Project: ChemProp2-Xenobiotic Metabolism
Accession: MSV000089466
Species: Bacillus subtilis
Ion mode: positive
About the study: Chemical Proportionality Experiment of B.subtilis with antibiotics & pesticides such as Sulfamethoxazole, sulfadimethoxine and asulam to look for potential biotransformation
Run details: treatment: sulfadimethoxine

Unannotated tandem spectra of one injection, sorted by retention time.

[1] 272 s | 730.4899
74.0971 100
147.1860 17
183.1624 92
185.1594 19
219.8159 5
292.2262 5

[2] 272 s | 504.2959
57.0707 11
74.0971 100
133.0654 15
221.0986 7
329.1663 8

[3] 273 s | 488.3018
57.0706 9
70.0658 8
74.0971 100
80.9480 5
119.0861 22
135.0800 7
219.9178 11

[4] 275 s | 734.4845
74.0971 100
75.1008 4
147.1855 11
183.1625 48
184.1662 4
185.1593 52
217.9750 27
294.2260 5
303.3347 6

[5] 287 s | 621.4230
74.0971 100
147.1860 11
183.1623 68
185.1590 16
621.4160 9

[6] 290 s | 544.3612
57.0706 12
74.0971 100
299.2578 14

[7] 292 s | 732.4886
59.0499 6
74.0971 100
80.9482 4
89.0600 6
147.1855 16
183.1627 71
185.1591 31
276.2138 5
292.2272 5

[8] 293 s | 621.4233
74.0971 100
147.1857 11
183.1626 48
185.1597 13
621.4166 9

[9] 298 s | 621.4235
74.0971 100
147.1857 10
183.1625 51
185.1597 10
621.4161 24

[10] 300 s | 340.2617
57.0706 15
74.0971 100
98.9846 45
155.0468 6

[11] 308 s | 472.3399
57.0706 18
74.0971 100
75.1004 9
89.8998 8
214.7800 6
218.0767 34
303.3128 7
303.3452 7
405.1404 6
414.2652 12

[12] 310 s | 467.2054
62.9824 32
74.0970 4
198.9650 85
242.9550 37
311.0898 49
355.0799 74
467.2035 100

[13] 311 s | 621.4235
74.0971 100
147.1853 12
183.1626 44
185.1591 12

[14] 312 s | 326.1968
153.0035 15
155.0191 20
171.0140 100
221.1024 16
237.0974 45
303.1807 27

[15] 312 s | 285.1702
153.0036 10
155.0191 22
171.0141 100
194.0296 5
221.1026 7
237.0973 19

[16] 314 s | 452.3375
57.0706 9
74.0971 100
121.0643 5
123.0813 5
188.0358 10
280.1683 5
286.1186 4
361.2577 6
388.2832 37

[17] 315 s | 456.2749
57.0709 10
74.0971 100
221.8195 15
388.2388 6

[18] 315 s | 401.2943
74.0971 100
183.1621 14

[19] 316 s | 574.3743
57.0707 14
74.0971 100
147.0802 5
388.2441 11

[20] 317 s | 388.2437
62.9825 100
74.0970 4
340.2232 14
358.2330 97
370.2316 8
388.2435 99

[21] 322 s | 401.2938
74.0971 100
183.1627 10

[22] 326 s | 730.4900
57.0705 4
59.0499 50
74.0971 100
147.1855 12
183.1625 79
185.1604 14
218.2298 13
218.2565 8
303.3413 5
372.2480 4

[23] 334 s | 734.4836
74.0971 100
147.1857 13
183.1624 50
185.1594 46
217.9424 5

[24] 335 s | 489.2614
74.0970 3
217.2559 11
224.1953 2
256.7231 3
259.1810 3
303.3339 4
489.2612 100

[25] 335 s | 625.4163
59.0499 11
74.0971 100
147.1857 8
183.1627 25
185.1595 36

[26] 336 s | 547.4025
57.0705 11
74.0971 100
303.3210 9
306.1267 7
362.1874 22
418.2492 12
474.3152 6

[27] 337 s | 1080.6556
120.0688 5
176.0657 5
286.1137 13
289.1498 13
365.2526 18
369.1398 18
375.2355 5
387.2348 5
453.2433 11
476.2848 8
498.2665 11
698.4810 14
711.4053 6
716.4954 6
729.4160 6
738.4756 26
1062.6431 27
1080.6547 100

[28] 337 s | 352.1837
74.0970 100
96.0789 13
132.0551 43
134.0521 22

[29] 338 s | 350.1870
74.0971 100
96.0789 18
132.0553 63

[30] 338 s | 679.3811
74.0971 60
96.0787 11
132.0552 100
134.0522 20
183.1623 24
185.1591 7
205.1441 16
241.1207 15
243.1182 7
350.1866 10
352.1838 9

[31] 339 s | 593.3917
74.0971 100
115.8418 5
147.1857 7
183.1626 45
303.3018 7
303.3430 15
435.8094 6
545.1496 5
579.4744 6

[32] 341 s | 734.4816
59.0499 16
74.0971 100
147.1856 13
183.1623 47
185.1593 47

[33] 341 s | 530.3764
57.0706 12
74.0971 100
293.2956 5
303.3241 6
345.1607 11
401.2243 27

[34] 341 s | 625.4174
59.0497 5
74.0971 100
147.1858 10
183.1623 29
185.1593 38
303.3362 6

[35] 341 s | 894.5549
74.0971 85
147.1855 18
183.1624 100
185.1595 35
292.2262 6
294.2239 6
401.2925 17
403.2904 24

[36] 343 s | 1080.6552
120.0694 4
286.1141 10
289.1510 10
303.3181 6
304.1253 4
365.2538 18
369.1402 13
453.2452 7
476.2879 5
498.2668 11
569.4355 4
698.4872 11
711.4030 4
716.4910 6
729.4188 6
738.4754 19
1062.6428 25
1080.6554 100

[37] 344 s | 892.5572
74.0971 66
147.1857 13
183.1624 100
185.1588 16
292.2285 7
401.2946 18
403.2903 9

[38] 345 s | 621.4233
74.0971 100
147.1859 9
183.1624 53
185.1593 13

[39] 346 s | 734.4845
74.0971 100
147.1859 13
183.1626 55
185.1595 51
294.2256 4

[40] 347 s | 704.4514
57.0708 8
59.0498 15
74.0971 100
101.0602 20
147.1861 10
156.9296 5
183.1621 46
185.1592 25
303.3186 9
412.7293 6
609.5343 6

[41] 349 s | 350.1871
74.0971 100
96.0789 15
132.0553 67
303.3238 6

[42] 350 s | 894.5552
68.9013 5
74.0970 89
109.8537 5
147.1855 12
183.1627 100
185.1589 38
226.9417 5
292.2275 9
294.2232 7
303.3391 10
401.2923 17
403.2920 25
405.2870 5
420.2591 6
749.6172 6

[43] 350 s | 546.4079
57.0705 9
74.0971 100
224.7463 13
285.1859 7
305.1303 7
323.0265 6
361.1921 10
383.3267 6
514.2791 7

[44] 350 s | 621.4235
74.0971 100
147.1856 10
183.1626 48
185.1595 10

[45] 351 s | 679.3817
59.0499 17
74.0971 62
87.0446 5
96.0790 9
101.0597 5
132.0553 100
134.0529 24
183.1626 14
185.1588 5
193.0686 5
205.1442 16
241.1212 13
242.3053 5
243.1189 7
303.3206 6
350.1850 9
352.1851 7
387.9762 5

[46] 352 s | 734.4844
74.0971 100
147.1854 13
183.1624 60
185.1594 52
217.7681 5
217.7948 8

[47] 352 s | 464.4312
57.0706 11
71.0869 5
74.0971 100
148.9786 5
217.9867 15
218.0135 15
303.3336 5

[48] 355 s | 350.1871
74.0971 100
96.0789 14
132.0553 66
222.9460 4

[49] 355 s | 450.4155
57.0706 11
74.0971 100
79.9853 5
80.9483 5
198.1817 4
217.8968 27
303.3185 5
303.3537 4
365.3260 5
441.4352 4

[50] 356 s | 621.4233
74.0971 100
147.1859 8
183.1626 54
185.1595 12

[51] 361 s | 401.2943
74.0971 100
80.9485 10
129.9879 5
183.1626 10
217.8820 5

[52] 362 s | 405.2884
74.0971 100
80.9484 4
82.9451 6
147.1852 5
185.1607 6
217.2547 18

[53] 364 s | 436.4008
57.0706 12
66.8813 7
68.9620 7
74.0971 100
88.9017 7
93.9369 6
99.9011 8
185.9939 6
243.1574 6
303.3109 8
303.3450 12
387.1176 7

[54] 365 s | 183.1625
57.0706 9
74.0971 100
113.9639 15
131.9747 8
159.9693 4

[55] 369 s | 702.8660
59.0498 14
60.9929 5
89.0603 15
90.9771 70
129.9875 17
133.0853 7
147.0626 6
158.9646 51
221.9815 6
224.7457 9
226.9518 100
253.8288 6
255.9337 6
303.3433 7
411.7938 6

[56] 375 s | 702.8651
59.0500 5
90.9772 77
129.9877 7
158.9644 67
218.1404 17
226.9517 100
303.3360 6
362.9270 7

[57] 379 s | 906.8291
90.9773 38
129.9886 9
155.1032 5
158.9643 46
226.9518 100
362.9256 23
430.9110 7
458.7810 6
464.1851 5
519.8327 6
610.0013 5

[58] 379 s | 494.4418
57.0706 16
71.9889 5
74.0971 100

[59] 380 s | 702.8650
89.0610 6
90.9772 73
129.9879 7
158.9644 70
226.9517 100
303.3381 5
362.9238 4

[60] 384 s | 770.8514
59.0499 5
90.9771 65
129.9877 7
158.9641 55
226.9516 100
294.9396 4
303.3242 7
362.9261 13

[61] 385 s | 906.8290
90.9770 42
129.9877 8
158.9641 45
226.9515 100
253.1298 4
294.9404 6
303.3226 9
344.3630 5
362.9277 25
430.9140 8

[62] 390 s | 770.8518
90.9771 67
129.9877 6
158.9642 60
224.1832 5
226.9515 100
226.9770 4
362.9248 11

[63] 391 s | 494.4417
57.0707 8
74.0971 100
109.0471 6
190.7987 5
217.2538 20
303.3134 7
303.3474 7
485.9444 5

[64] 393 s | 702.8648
59.0497 5
90.9772 62
129.9876 6
158.9643 64
220.1388 7
226.9516 100
362.9258 5

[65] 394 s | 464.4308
57.0707 11
74.0971 100
90.9552 6
115.0034 5
163.8465 5
365.7007 6

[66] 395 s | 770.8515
90.9772 57
129.9875 5
158.9643 54
226.9517 100
294.9389 5
362.9272 11

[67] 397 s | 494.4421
57.0705 14
74.0971 100
78.9045 4
121.8668 5
134.8523 5
227.9587 6
244.1426 5
303.3164 12

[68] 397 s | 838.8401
59.0498 9
74.0972 4
90.9772 47
129.9875 5
158.9641 49
226.9515 100
294.9389 6
303.3278 5
362.9275 18
430.9124 6

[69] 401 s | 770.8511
59.0498 5
90.9771 60
129.9877 4
158.9643 58
226.9515 100
362.9239 10

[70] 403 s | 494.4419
57.0706 13
70.9473 5
74.0971 100
303.3139 8
303.3462 6
410.6751 6

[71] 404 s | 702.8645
59.0496 4
90.9772 84
158.9643 70
226.9515 100
362.9258 5

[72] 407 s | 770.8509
59.0498 5
90.9772 66
158.9643 56
226.9516 100
362.9261 13

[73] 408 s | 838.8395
90.9772 45
158.9641 50
226.9514 100
294.9383 7
362.9272 17
430.9125 6

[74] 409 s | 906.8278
90.9772 45
129.9876 5
158.9642 49
226.9516 100
294.9388 5
303.3165 4
362.9263 21
430.9113 8
